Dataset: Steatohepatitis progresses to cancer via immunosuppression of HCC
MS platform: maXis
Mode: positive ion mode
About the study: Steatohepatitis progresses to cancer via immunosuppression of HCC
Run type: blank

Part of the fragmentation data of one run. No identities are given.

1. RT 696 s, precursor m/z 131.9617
+++ [>25%]	121.966
++ [5-25%]	86.094 / 131.960

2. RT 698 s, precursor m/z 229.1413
+++ [>25%]	229.142
++ [5-25%]	186.986 / 145.956 / 163.967 / 189.111 / 174.988 / 181.972 / 119.973 / 187.063 / 133.973 / 177.995 / 182.960 / 184.049 / 173.083

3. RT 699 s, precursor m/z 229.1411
+++ [>25%]	229.142 / 211.125
++ [5-25%]	186.985 / 131.169 / 183.974 / 141.986 / 160.088 / 188.111 / 200.979 / 168.982 / 119.976 / 149.077 / 159.008 / 208.936

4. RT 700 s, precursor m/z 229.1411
+++ [>25%]	229.140
++ [5-25%]	211.130 / 175.113 / 119.975 / 186.982 / 129.972 / 163.939 / 166.980 / 194.979 / 196.108 / 163.962 / 172.077 / 141.977 / 161.018

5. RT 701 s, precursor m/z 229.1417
+++ [>25%]	229.143
++ [5-25%]	90.975 / 143.973 / 211.129 / 107.057 / 181.974 / 190.897 / 172.089 / 184.890 / 148.084 / 219.018 / 119.974 / 145.958 / 164.963

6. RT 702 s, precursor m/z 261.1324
+++ [>25%]	261.132
++ [5-25%]	210.881 / 87.979 / 237.995 / 230.862 / 147.002 / 256.892 / 238.856 / 215.894 / 215.062 / 175.031 / 123.046 / 259.069 / 231.905

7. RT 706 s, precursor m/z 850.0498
+++ [>25%]	808.004 / 850.057
++ [5-25%]	809.006 / 185.086 / 125.000 / 602.929 / 247.936 / 807.886 / 215.969 / 226.954 / 245.937 / 423.473 / 440.994 / 543.961

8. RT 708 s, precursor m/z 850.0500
+++ [>25%]	808.003 / 850.040
++ [5-25%]	675.984 / 210.941 / 807.897 / 184.893 / 561.972 / 809.008 / 359.035 / 564.807 / 518.657 / 297.085 / 650.286 / 219.041

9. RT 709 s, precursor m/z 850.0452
+++ [>25%]	808.004 / 850.056
++ [5-25%]	627.796 / 809.024 / 675.975 / 409.730 / 563.976 / 583.983 / 632.801 / 217.102 / 809.858 / 227.926 / 450.196 / 677.969

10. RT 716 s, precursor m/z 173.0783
+++ [>25%]	173.078
++ [5-25%]	130.065 / 133.936 / 143.970 / 169.964 / 148.976
+ [<5%]	131.932 / 128.083 / 150.977 / 134.971 / 116.972 / 167.953

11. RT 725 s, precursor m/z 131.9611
+++ [>25%]	121.965
++ [5-25%]	111.021 / 86.094 / 131.960 / 97.010

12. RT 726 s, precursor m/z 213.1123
+++ [>25%]	213.112
++ [5-25%]	130.084 / 149.939 / 173.071 / 148.971 / 143.068 / 150.965 / 131.087 / 182.983 / 128.035 / 198.027 / 192.023 / 177.998 / 145.043

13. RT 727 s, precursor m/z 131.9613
+++ [>25%]	121.966
++ [5-25%]	86.094

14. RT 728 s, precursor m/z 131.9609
+++ [>25%]	121.965
++ [5-25%]	86.096 / 131.960

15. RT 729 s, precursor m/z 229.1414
+++ [>25%]	229.141
++ [5-25%]	184.895 / 186.974 / 82.942 / 129.971 / 145.962 / 173.089 / 161.013 / 162.992
+ [<5%]	119.972 / 137.962 / 157.097 / 179.972 / 141.978

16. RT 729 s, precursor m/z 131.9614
+++ [>25%]	121.964 / 131.961
++ [5-25%]	120.025 / 112.019 / 86.095 / 101.009 / 97.005 / 83.046
+ [<5%]	123.964 / 92.946 / 111.020

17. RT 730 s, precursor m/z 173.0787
+++ [>25%]	173.078
++ [5-25%]	148.975 / 149.948 / 169.953
+ [<5%]	153.930 / 150.962

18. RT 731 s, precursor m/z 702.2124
+++ [>25%]	371.104 / 445.122 / 355.067 / 223.065 / 299.060 / 429.085 / 297.081 / 372.103 / 225.044 / 359.029 / 447.124
++ [5-25%]	446.115 / 300.062 / 356.073

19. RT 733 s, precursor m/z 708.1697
+++ [>25%]	708.171
++ [5-25%]	373.107 / 360.030 / 297.079 / 227.044 / 448.129 / 357.064 / 431.100 / 225.041 / 706.489 / 372.103 / 448.113 / 301.060 / 359.033

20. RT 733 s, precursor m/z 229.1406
+++ [>25%]	229.142
++ [5-25%]	100.079 / 186.947 / 164.965 / 200.966 / 148.975 / 210.878 / 206.021 / 155.971 / 91.981

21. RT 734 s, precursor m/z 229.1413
+++ [>25%]	229.145
++ [5-25%]	90.974 / 184.879 / 186.949 / 190.987 / 189.109 / 163.961 / 163.032 / 206.947 / 205.005 / 175.107 / 118.968 / 211.124 / 159.044

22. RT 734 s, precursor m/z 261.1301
+++ [>25%]	261.133
++ [5-25%]	220.865 / 162.996 / 162.907 / 235.165 / 219.133 / 193.935 / 228.892 / 161.912

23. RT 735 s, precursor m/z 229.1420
+++ [>25%]	229.140
++ [5-25%]	186.970 / 184.889 / 163.968 / 205.997 / 129.969 / 146.952 / 172.087 / 80.948 / 182.899 / 149.072 / 168.978 / 162.106
+ [<5%]	181.974

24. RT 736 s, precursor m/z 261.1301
+++ [>25%]	261.133
++ [5-25%]	145.165 / 132.976 / 135.000 / 228.889 / 157.059 / 245.151 / 80.947 / 237.992 / 218.120 / 259.161 / 251.905
+ [<5%]	147.975

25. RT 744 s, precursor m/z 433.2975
+++ [>25%]	433.300 / 179.004 / 180.980 / 194.996 / 198.995 / 229.002
++ [5-25%]	80.943 / 158.963 / 351.193 / 384.965 / 197.011 / 210.988 / 224.040 / 230.002

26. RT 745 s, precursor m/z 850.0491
+++ [>25%]	808.001 / 850.044
++ [5-25%]	355.068 / 809.005 / 375.083 / 544.847 / 336.808 / 442.042 / 285.007 / 543.968 / 675.976 / 846.907 / 300.273 / 504.825

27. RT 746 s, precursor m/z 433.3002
+++ [>25%]	433.299 / 198.990 / 194.993
++ [5-25%]	197.014 / 214.990 / 229.001 / 213.002 / 230.005 / 164.987 / 179.007 / 431.343 / 182.991 / 283.082 / 344.777

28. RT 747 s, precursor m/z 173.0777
+++ [>25%]	173.078
++ [5-25%]	148.978 / 130.059 / 131.067
+ [<5%]	149.939 / 150.966 / 155.062 / 169.953 / 160.969

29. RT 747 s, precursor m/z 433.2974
+++ [>25%]	433.301 / 229.001
++ [5-25%]	197.013 / 195.000 / 214.987 / 198.990 / 179.002 / 180.980 / 210.994 / 214.008 / 82.943 / 198.006 / 281.109 / 267.092

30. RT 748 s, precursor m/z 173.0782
+++ [>25%]	173.077
++ [5-25%]	148.974 / 130.057 / 154.933 / 87.041 / 150.973 / 131.931 / 132.929 / 150.065
+ [<5%]	133.929 / 113.021 / 157.120

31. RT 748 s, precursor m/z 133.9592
+++ [>25%]	123.963
++ [5-25%]	133.958 / 122.967 / 110.013 / 115.964 / 113.016

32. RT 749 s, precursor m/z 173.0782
+++ [>25%]	173.077
++ [5-25%]	148.976 / 150.973 / 133.926 / 116.968 / 143.982 / 130.049 / 160.969 / 116.064 / 128.029 / 146.063 / 158.976
+ [<5%]	158.921 / 151.944

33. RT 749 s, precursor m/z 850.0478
+++ [>25%]	807.999 / 850.041
++ [5-25%]	808.995 / 305.850 / 221.014 / 808.897 / 175.076 / 675.989 / 451.936 / 284.814 / 568.296 / 682.525 / 847.555 / 171.065

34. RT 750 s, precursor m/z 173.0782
+++ [>25%]	173.078
++ [5-25%]	130.060 / 148.978 / 133.927
+ [<5%]	150.975 / 93.878 / 122.960 / 149.938 / 151.942 / 131.917 / 148.944 / 160.970 / 101.973 / 149.978

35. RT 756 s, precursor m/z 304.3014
+++ [>25%]	304.299 / 220.869 / 80.949
++ [5-25%]	162.908 / 270.029 / 107.031 / 176.146 / 195.950 / 229.016 / 258.919 / 151.009 / 192.963 / 180.911 / 190.022

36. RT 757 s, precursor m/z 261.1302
+++ [>25%]	261.131
++ [5-25%]	189.095 / 151.086 / 238.000 / 202.898 / 139.986 / 233.903 / 118.964 / 205.119 / 90.966 / 135.012 / 214.144 / 242.991 / 151.937

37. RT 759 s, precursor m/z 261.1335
+++ [>25%]	261.131 / 80.945
++ [5-25%]	135.004 / 220.178 / 242.102 / 218.122 / 243.881 / 238.883 / 205.004 / 205.132
+ [<5%]	190.123 / 203.107 / 184.894 / 183.173

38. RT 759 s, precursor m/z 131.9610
+++ [>25%]	121.964
++ [5-25%]	131.960 / 97.009 / 86.095

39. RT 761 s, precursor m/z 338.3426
+++ [>25%]	338.343 / 321.324
++ [5-25%]	135.116 / 137.112 / 156.142 / 184.889 / 128.106 / 139.112 / 179.109 / 83.083 / 294.108 / 303.315 / 253.907 / 327.746

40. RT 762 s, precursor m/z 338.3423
+++ [>25%]	338.344 / 132.988
++ [5-25%]	81.067 / 97.101 / 80.948 / 122.101 / 321.319 / 82.944 / 128.146 / 112.121 / 164.146 / 170.158 / 222.094 / 298.855

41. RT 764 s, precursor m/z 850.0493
+++ [>25%]	808.003 / 850.039
++ [5-25%]	845.577 / 543.958 / 810.000 / 227.966 / 472.340 / 269.026 / 675.963 / 125.130 / 229.070 / 232.920 / 287.707 / 808.075

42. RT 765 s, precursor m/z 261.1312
+++ [>25%]	261.133
++ [5-25%]	229.739 / 135.969 / 148.091 / 200.855 / 184.891 / 148.058 / 237.893 / 80.948 / 217.915 / 158.996 / 162.984 / 180.992 / 178.842

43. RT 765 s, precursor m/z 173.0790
+++ [>25%]	173.077
++ [5-25%]	148.978 / 150.972 / 130.056 / 149.982 / 110.913
+ [<5%]	133.929 / 148.947 / 151.941 / 135.926

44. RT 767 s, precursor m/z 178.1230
+++ [>25%]	178.125
++ [5-25%]	153.935 / 116.968 / 119.991 / 159.945
+ [<5%]	119.047

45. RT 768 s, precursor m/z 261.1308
+++ [>25%]	261.135
++ [5-25%]	238.008 / 238.816 / 90.966 / 230.871 / 215.890 / 153.986 / 195.041 / 222.863 / 180.988 / 160.992 / 245.159 / 221.132 / 233.902

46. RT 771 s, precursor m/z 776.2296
+++ [>25%]	355.071 / 371.101 / 299.061 / 359.030 / 445.121
++ [5-25%]	225.045 / 776.228 / 285.015 / 356.073 / 429.091 / 372.102 / 223.059 / 281.053 / 447.123

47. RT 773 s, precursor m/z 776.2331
+++ [>25%]	299.061 / 355.074 / 285.010 / 223.062 / 356.075 / 371.104 / 372.107 / 445.116 / 446.126 / 776.230 / 281.050
++ [5-25%]	429.097 / 225.044 / 359.029

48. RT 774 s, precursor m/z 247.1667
+++ [>25%]	124.086
++ [5-25%]	204.973 / 80.947 / 165.116 / 78.063 / 84.079 / 208.143 / 223.864 / 108.131 / 244.881 / 137.105
+ [<5%]	204.150

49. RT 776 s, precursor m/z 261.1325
+++ [>25%]	261.129
++ [5-25%]	251.914 / 219.185 / 84.042 / 194.009 / 90.971 / 160.112 / 175.035 / 184.888 / 204.022 / 159.076 / 238.000 / 80.948 / 204.148

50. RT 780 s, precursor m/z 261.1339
+++ [>25%]	261.130
++ [5-25%]	147.084 / 90.975 / 256.896 / 239.882 / 150.114 / 137.090 / 220.869 / 202.984 / 120.002 / 192.874 / 151.009 / 204.085 / 228.893

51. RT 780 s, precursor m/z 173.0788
+++ [>25%]	173.079 / 148.976 / 150.974
++ [5-25%]	158.973 / 130.059 / 87.043 / 151.945 / 160.975 / 149.975

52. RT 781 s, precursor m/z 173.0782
+++ [>25%]	173.078 / 148.976
++ [5-25%]	150.975 / 158.975 / 130.063 / 154.134 / 130.119 / 131.051
+ [<5%]	149.981 / 160.965 / 133.927 / 154.931 / 148.948 / 135.832

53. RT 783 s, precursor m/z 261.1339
+++ [>25%]	261.134
++ [5-25%]	184.890 / 221.173 / 236.931 / 82.943 / 190.082 / 80.946 / 222.861 / 162.977 / 91.977 / 124.087 / 251.916 / 121.964 / 84.069

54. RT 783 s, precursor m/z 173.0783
+++ [>25%]	173.078 / 148.975 / 150.975
++ [5-25%]	130.062 / 160.969 / 149.976 / 133.929 / 158.970 / 155.062 / 168.955 / 132.062 / 131.925 / 157.019
+ [<5%]	143.994

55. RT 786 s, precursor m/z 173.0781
+++ [>25%]	173.078 / 148.977 / 158.972 / 150.976
++ [5-25%]	113.104 / 130.063 / 150.924 / 160.974 / 149.982

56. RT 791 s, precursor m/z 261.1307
+++ [>25%]	261.130
++ [5-25%]	80.944 / 202.031 / 237.996 / 194.010 / 170.973 / 82.943 / 213.040 / 239.048 / 235.905 / 158.962 / 203.091 / 90.974 / 205.043

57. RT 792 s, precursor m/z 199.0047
+++ [>25%]	199.005 / 148.977
++ [5-25%]	158.971 / 196.988 / 181.064 / 149.981 / 80.947 / 140.108 / 173.942 / 155.979 / 175.993 / 175.953 / 176.971

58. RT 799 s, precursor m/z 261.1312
+++ [>25%]	261.132
++ [5-25%]	80.944 / 171.003 / 148.969 / 116.970 / 135.000 / 204.018 / 91.982 / 220.875 / 193.139 / 90.974 / 238.962
+ [<5%]	82.943

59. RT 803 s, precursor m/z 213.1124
+++ [>25%]	213.111
++ [5-25%]	130.085 / 146.991 / 149.995 / 131.083 / 174.075 / 148.980 / 167.952 / 144.986 / 158.972

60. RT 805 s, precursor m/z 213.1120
+++ [>25%]	213.114 / 130.085
++ [5-25%]	164.990 / 131.092 / 208.939 / 158.976 / 149.131 / 195.123 / 190.931 / 84.080 / 208.217 / 171.992 / 189.008 / 163.991
